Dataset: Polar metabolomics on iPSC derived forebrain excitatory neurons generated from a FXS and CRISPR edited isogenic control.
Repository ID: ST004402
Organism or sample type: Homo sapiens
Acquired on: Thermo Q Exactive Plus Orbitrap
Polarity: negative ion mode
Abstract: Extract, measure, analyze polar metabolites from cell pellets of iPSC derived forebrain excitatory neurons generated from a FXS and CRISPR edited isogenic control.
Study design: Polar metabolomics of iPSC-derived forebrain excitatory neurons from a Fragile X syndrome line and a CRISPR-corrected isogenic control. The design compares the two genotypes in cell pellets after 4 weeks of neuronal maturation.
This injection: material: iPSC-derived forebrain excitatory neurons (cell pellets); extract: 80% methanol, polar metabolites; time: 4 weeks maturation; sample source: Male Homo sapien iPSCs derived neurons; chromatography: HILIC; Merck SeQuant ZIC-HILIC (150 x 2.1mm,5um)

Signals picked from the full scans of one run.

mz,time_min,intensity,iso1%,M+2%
227.105,13.02,4.1e4,-,-
206.068,13.02,3.7e4,-,-
227.094,13.02,3.7e4,-,-
160.070,13.02,3.5e4,-,-
136.014,13.02,3.5e4,-,-
187.098,13.02,3.2e4,-,-
221.104,13.02,3.1e4,-,-
94.040,13.04,5.5e4,-,-
274.872,13.04,4.9e4,-,-
197.083,13.04,4.0e4,-,-
125.899,13.06,4.2e4,-,-
103.039,13.06,3.5e4,-,-
152.001,13.06,3.5e4,-,-
94.971,13.06,3.2e4,-,-
117.020,13.09,8.1e4,-,-
135.944,13.14,3.3e4,-,-
114.935,13.19,4.4e4,-,-
119.035,13.21,5.7e4,-,-
131.043,13.21,4.4e4,-,-
178.073,13.21,3.6e4,-,-
123.901,13.23,1.3e5,-,-
117.020,13.23,1.3e5,-,-
76.003,13.23,5.1e4,-,-
271.082,13.23,4.7e4,-,-
126.030,13.23,4.2e4,-,-
156.077,13.23,3.8e4,-,-
94.037,13.23,3.6e4,-,-
160.070,13.23,3.5e4,-,-
159.893,13.23,3.3e4,-,-
163.050,13.23,3.1e4,-,-
293.064,13.26,7.4e4,-,-
125.899,13.26,4.5e4,-,-
141.029,13.26,4.2e4,-,-
185.118,13.26,3.3e4,-,-
195.085,13.28,5.9e4,-,-
187.081,13.28,3.4e4,-,-
128.932,13.31,2.3e5,-,-
174.107,13.31,7.7e4,-,-
154.946,13.31,4.7e4,-,-
123.038,13.31,4.5e4,-,-
215.057,13.31,3.5e4,-,-
131.060,13.31,3.2e4,-,-
115.050,13.33,5.3e4,-,-
72.008,13.33,3.9e4,-,-
213.186,13.33,3.5e4,-,-
137.054,13.33,3.5e4,-,-
71.012,13.33,3.3e4,-,-
315.046,13.35,3.3e4,-,-
172.957,13.38,9.4e4,-,-
97.003,13.38,4.9e4,-,-
217.084,13.38,4.1e4,-,-
107.933,13.38,4.1e4,-,-
125.899,13.38,3.7e4,-,-
117.020,13.40,1.1e5,-,-
79.029,13.40,6.5e4,-,-
115.014,13.40,4.8e4,-,-
135.970,13.40,3.4e4,-,-
103.039,13.45,3.7e4,-,-
131.090,13.48,3.5e4,-,-
238.898,13.48,3.5e4,-,-
246.100,13.52,6.3e4,-,-
172.070,13.52,5.5e4,-,-
244.084,13.52,5.5e4,-,-
149.082,13.52,4.9e4,-,-
163.050,13.52,4.8e4,-,-
215.068,13.52,4.5e4,-,-
126.030,13.52,4.4e4,-,-
257.116,13.52,4.4e4,-,-
231.100,13.52,4.1e4,-,-
222.078,13.52,4.0e4,14,-
227.105,13.52,4.0e4,-,-
188.082,13.52,3.7e4,-,-
194.056,13.52,3.6e4,-,-
106.048,13.52,3.4e4,-,-
229.073,13.52,3.3e4,-,-
93.019,13.52,3.3e4,-,-
216.052,13.52,3.3e4,-,-
200.094,13.55,1.1e5,-,-
190.062,13.55,7.2e4,-,-
115.029,13.55,6.5e4,-,-
196.976,13.55,4.5e4,-,-
92.032,13.55,4.1e4,-,-
125.899,13.55,4.0e4,-,-
170.071,13.55,3.8e4,-,-
136.891,13.55,3.8e4,-,-
211.097,13.55,3.5e4,-,-
294.868,13.55,3.5e4,-,-
206.068,13.55,3.4e4,-,-
132.019,13.57,1.2e5,-,-
226.073,13.57,8.6e4,5,-
118.003,13.57,7.4e4,-,-
240.089,13.57,6.9e4,-,-
123.030,13.57,6.3e4,-,-
141.030,13.57,5.8e4,-,-
207.088,13.57,5.2e4,-,-
201.089,13.57,5.2e4,-,-
227.068,13.57,4.5e4,-,-
135.038,13.57,4.5e4,-,-
127.014,13.57,4.4e4,-,-
252.100,13.57,4.4e4,-,-
126.019,13.57,4.2e4,-,-
221.104,13.57,4.1e4,-,-
180.041,13.57,4.0e4,-,-
256.084,13.57,4.0e4,-,-
259.095,13.57,3.6e4,-,-
268.095,13.57,3.6e4,-,-
249.089,13.57,3.1e4,-,-
257.079,13.57,3.1e4,-,-
187.098,13.57,3.1e4,-,-
235.074,13.57,3.1e4,-,-
94.003,13.60,1.7e5,-,-
117.020,13.60,1.6e5,-,-
84.019,13.60,5.5e4,-,-
141.066,13.60,4.8e4,-,-
168.041,13.60,4.7e4,-,-
178.073,13.60,4.6e4,-,-
137.054,13.60,4.4e4,-,-
155.045,13.60,4.1e4,-,-
213.186,13.60,3.5e4,-,-
241.084,13.62,1.0e5,-,-
165.077,13.62,8.3e4,-,-
185.046,13.62,7.9e4,-,-
215.093,13.62,7.2e4,-,-
212.057,13.62,7.1e4,-,-
187.073,13.62,6.4e4,-,-
189.041,13.62,6.0e4,-,-
197.083,13.62,5.8e4,-,-
220.084,13.62,5.4e4,-,-
251.105,13.62,5.4e4,-,-
146.046,13.62,5.3e4,-,-
115.014,13.62,5.1e4,-,-
97.003,13.62,4.8e4,-,-
136.014,13.62,4.7e4,-,-
254.105,13.62,4.5e4,-,-
181.051,13.62,4.5e4,-,-
187.081,13.62,4.4e4,-,-
188.046,13.62,4.2e4,-,-
119.043,13.62,4.1e4,-,-
131.043,13.62,4.0e4,-,-
264.100,13.62,3.8e4,-,-
164.057,13.62,3.8e4,-,-
95.060,13.62,3.6e4,-,-
217.084,13.62,3.6e4,-,-
93.045,13.62,3.6e4,-,-
294.111,13.62,3.5e4,-,-
123.066,13.62,3.4e4,-,-
221.068,13.62,3.2e4,-,-
280.096,13.62,3.2e4,-,-
256.095,13.62,3.2e4,-,-
278.116,13.62,3.1e4,-,-
79.029,13.64,5.8e4,-,-
119.035,13.64,4.9e4,-,-
197.057,13.64,4.5e4,-,-
214.109,13.64,4.0e4,-,-
199.133,13.64,3.3e4,-,-
285.111,13.64,3.3e4,-,-
174.030,13.64,3.1e4,-,-
242.068,13.65,3.1e4,-,-
117.019,13.72,1.1e5,-,-
141.020,13.74,3.3e4,-,-
296.127,13.74,3.1e4,-,-
115.014,13.77,5.1e4,-,-
112.936,13.79,1.3e5,-,-
163.050,13.79,3.7e4,-,-
135.038,13.79,3.3e4,-,-
125.899,13.81,5.0e4,-,-
165.018,13.84,3.3e4,-,-
105.935,13.86,8.6e4,-,-
125.899,13.86,3.5e4,-,-
201.089,13.89,4.3e4,-,-
213.186,13.89,3.4e4,-,-
199.133,13.91,4.2e4,-,-
207.088,13.91,3.8e4,-,-
117.055,13.91,3.7e4,-,-
103.039,13.91,3.5e4,-,-
216.853,13.98,3.2e4,-,-
219.175,14.03,3.3e4,-,-
185.118,14.06,3.3e4,-,-
200.173,14.08,3.7e4,-,-
117.020,14.10,1.4e5,-,-
151.039,14.10,3.7e4,-,-
74.992,14.13,1.1e5,-,-
196.928,14.13,3.2e4,-,-
91.039,14.15,3.8e4,-,-
230.104,14.20,9.7e4,-,-
232.084,14.20,9.3e4,-,-
123.030,14.20,8.9e4,-,-
223.073,14.20,8.3e4,-,-
188.093,14.20,7.3e4,-,-
146.046,14.20,7.1e4,-,-
155.045,14.20,6.1e4,-,-
144.019,14.20,6.1e4,-,-
222.078,14.20,5.9e4,-,-
178.073,14.20,5.8e4,-,-
227.105,14.20,5.8e4,-,-
181.051,14.20,5.1e4,-,-
160.070,14.20,5.1e4,-,-
158.054,14.20,5.0e4,-,-
217.084,14.20,4.9e4,-,-
197.083,14.20,4.8e4,-,-
187.073,14.20,4.8e4,-,-
258.100,14.20,4.7e4,-,-
220.899,14.20,4.7e4,-,-
268.095,14.20,4.5e4,-,-
194.056,14.20,4.3e4,-,-
231.100,14.20,4.2e4,-,-
109.003,14.20,4.2e4,-,-
131.043,14.20,4.1e4,-,-
187.098,14.20,4.0e4,-,-
195.067,14.20,3.9e4,-,-
283.096,14.20,3.9e4,-,-
216.052,14.20,3.9e4,-,-
170.072,14.20,3.9e4,-,-
190.081,14.20,3.7e4,-,-
248.079,14.20,3.6e4,-,-
227.093,14.20,3.6e4,-,-
174.030,14.20,3.5e4,-,-
285.111,14.20,3.4e4,-,-
222.915,14.20,3.4e4,-,-
204.052,14.20,3.4e4,-,-
188.082,14.20,3.4e4,-,-
226.109,14.20,3.2e4,-,-
216.934,14.20,3.1e4,-,-
273.111,14.21,3.2e4,-,-
215.057,14.23,4.5e4,-,-
206.068,14.23,4.4e4,-,-
140.965,14.23,3.2e4,-,-
103.039,14.25,3.7e4,-,-
188.046,14.25,3.4e4,-,-
126.030,14.30,6.4e4,-,-
201.089,14.30,5.7e4,-,-
108.032,14.30,5.3e4,-,-
197.057,14.30,5.2e4,-,-
122.071,14.30,4.7e4,-,-
136.014,14.30,4.7e4,-,-
213.186,14.30,3.9e4,-,-
221.068,14.30,3.8e4,-,-
168.077,14.30,3.7e4,-,-
104.034,14.30,3.6e4,-,-
198.936,14.30,3.5e4,-,-
181.072,14.30,3.5e4,-,-
114.935,14.30,3.2e4,-,-
118.932,14.30,3.2e4,-,-
117.020,14.32,1.8e5,-,-
134.071,14.32,1.2e5,-,-
104.024,14.32,1.1e5,-,-
165.077,14.32,7.0e4,-,-
94.040,14.32,6.3e4,-,-
76.003,14.32,5.7e4,-,-
123.038,14.32,5.3e4,-,-
115.014,14.32,5.3e4,-,-
182.056,14.32,4.5e4,-,-
254.876,14.32,4.3e4,-,-
168.041,14.32,4.1e4,-,-
164.057,14.32,4.0e4,-,-
180.041,14.32,4.0e4,-,-
176.065,14.32,3.7e4,-,-
186.041,14.32,3.5e4,-,-
141.066,14.35,4.7e4,-,-
117.055,14.35,3.6e4,-,-
278.891,14.37,3.4e4,-,-
196.910,14.37,3.1e4,-,-
74.992,14.40,1.0e5,-,-
76.969,14.44,2.3e5,-,-
94.003,14.44,1.9e5,-,-
97.003,14.44,6.8e4,-,-
115.014,14.44,5.2e4,-,-
126.019,14.44,4.9e4,-,-
135.038,14.44,4.9e4,-,-
72.992,14.44,3.9e4,-,-
151.039,14.44,3.5e4,-,-
117.020,14.47,2.1e5,-,-
119.035,14.47,7.5e4,-,-
107.037,14.47,6.4e4,-,-
197.057,14.47,4.7e4,-,-
132.030,14.47,4.4e4,-,-
149.082,14.47,3.9e4,-,-
103.039,14.47,3.9e4,-,-
124.014,14.47,3.6e4,-,-
221.068,14.47,3.6e4,-,-
226.109,14.47,3.5e4,-,-
225.078,14.47,3.3e4,-,-
238.085,14.47,3.2e4,-,-
207.052,14.54,3.4e4,-,-
165.018,14.54,3.4e4,-,-
74.992,14.59,1.3e5,-,-
196.909,14.59,4.1e4,-,-
213.186,14.59,3.8e4,-,-
72.008,14.59,3.7e4,-,-
149.082,14.61,4.2e4,-,-
181.072,14.61,4.1e4,-,-
139.014,14.61,3.2e4,-,-
117.020,14.64,1.9e5,-,-
126.030,14.64,5.8e4,-,-
218.104,14.64,5.6e4,-,-
182.056,14.64,5.5e4,-,-
168.041,14.64,5.4e4,-,-
180.041,14.64,5.0e4,-,-
163.050,14.64,4.8e4,-,-
137.054,14.64,4.6e4,-,-
136.014,14.64,4.6e4,-,-
92.032,14.64,4.6e4,-,-
95.060,14.64,4.1e4,-,-
165.066,14.64,4.1e4,-,-
216.052,14.64,4.1e4,-,-
167.045,14.64,3.9e4,-,-
149.071,14.64,3.6e4,-,-
176.065,14.64,3.3e4,-,-
116.923,14.64,3.2e4,-,-
145.040,14.64,3.2e4,-,-
124.014,14.64,3.1e4,-,-
239.105,14.66,8.0e4,-,-
132.030,14.66,4.2e4,-,-
200.173,14.66,4.0e4,-,-
231.100,14.66,3.9e4,-,-
109.003,14.66,3.6e4,-,-
122.966,14.69,3.7e4,-,-
174.041,14.71,5.1e4,-,-
151.075,14.73,4.6e4,-,-
130.929,14.73,4.0e4,-,-
186.067,14.76,5.5e4,-,-
131.060,14.76,4.5e4,-,-
131.090,14.76,3.6e4,-,-
136.039,14.76,3.2e4,-,-
196.910,14.78,3.6e4,-,-
198.936,14.78,3.2e4,-,-
164.065,14.83,5.1e4,-,-
200.173,14.83,3.5e4,-,-
117.055,14.86,3.1e4,-,-
119.043,14.88,4.6e4,-,-
227.093,14.88,3.5e4,-,-
139.061,14.88,3.3e4,-,-
109.003,14.93,5.6e4,-,-
72.992,14.93,3.5e4,-,-
163.039,14.93,3.1e4,-,-
94.003,14.95,1.8e5,-,-
84.019,14.95,7.4e4,-,-
223.073,14.95,6.9e4,-,-
115.014,14.95,6.9e4,-,-
160.070,14.95,4.9e4,-,-
192.077,14.95,4.8e4,-,-
123.066,14.95,4.5e4,-,-
103.039,14.95,4.2e4,-,-
132.030,14.95,4.2e4,-,-
96.044,14.95,4.1e4,-,-
145.040,14.95,4.1e4,-,-
93.044,14.95,4.0e4,-,-
187.098,14.95,3.7e4,-,-
278.116,14.95,3.3e4,-,-
137.071,14.95,3.3e4,-,-
117.020,14.98,1.7e5,-,-
104.024,14.98,8.0e4,-,-
118.003,14.98,7.7e4,-,-
201.089,14.98,6.7e4,-,-
126.030,14.98,5.7e4,-,-
174.041,14.98,5.4e4,-,-
187.073,14.98,4.8e4,-,-
188.046,14.98,4.7e4,-,-
149.082,14.98,4.6e4,-,-
186.041,14.98,4.2e4,-,-
167.045,14.98,4.1e4,-,-
121.059,14.98,4.0e4,-,-
121.003,14.98,3.8e4,-,-
198.041,14.98,3.6e4,-,-
124.014,14.98,3.2e4,-,-
270.111,14.98,3.1e4,-,-
226.109,14.98,3.4e4,-,-
220.084,15.00,6.5e4,-,-
158.054,15.00,5.8e4,-,-
172.070,15.00,5.1e4,-,-
215.057,15.00,4.7e4,-,-
197.057,15.00,4.7e4,-,-
249.089,15.00,4.6e4,-,-
222.078,15.00,4.5e4,-,-
188.082,15.00,4.3e4,-,-
181.051,15.00,4.2e4,-,-
171.030,15.00,4.1e4,-,-
153.066,15.00,4.0e4,-,-
281.116,15.00,4.0e4,-,-
122.054,15.00,3.9e4,-,-
174.030,15.00,3.8e4,-,-
273.111,15.00,3.7e4,-,-
199.133,15.00,3.7e4,-,-
262.095,15.00,3.2e4,-,-
248.079,15.00,3.1e4,-,-
217.084,15.02,4.2e4,-,-
216.052,15.02,4.0e4,-,-
204.052,15.02,3.3e4,-,-
131.043,15.05,4.4e4,-,-
160.892,15.05,3.3e4,-,-
235.074,15.05,3.2e4,-,-
94.971,15.07,3.2e4,-,-
139.061,15.07,3.1e4,-,-
240.100,15.07,3.1e4,-,-
116.923,15.10,3.6e4,-,-
216.934,15.10,3.5e4,-,-
198.917,15.12,3.8e4,-,-
151.039,15.12,3.5e4,-,-
94.037,15.15,3.6e4,-,-
131.090,15.17,4.7e4,-,-
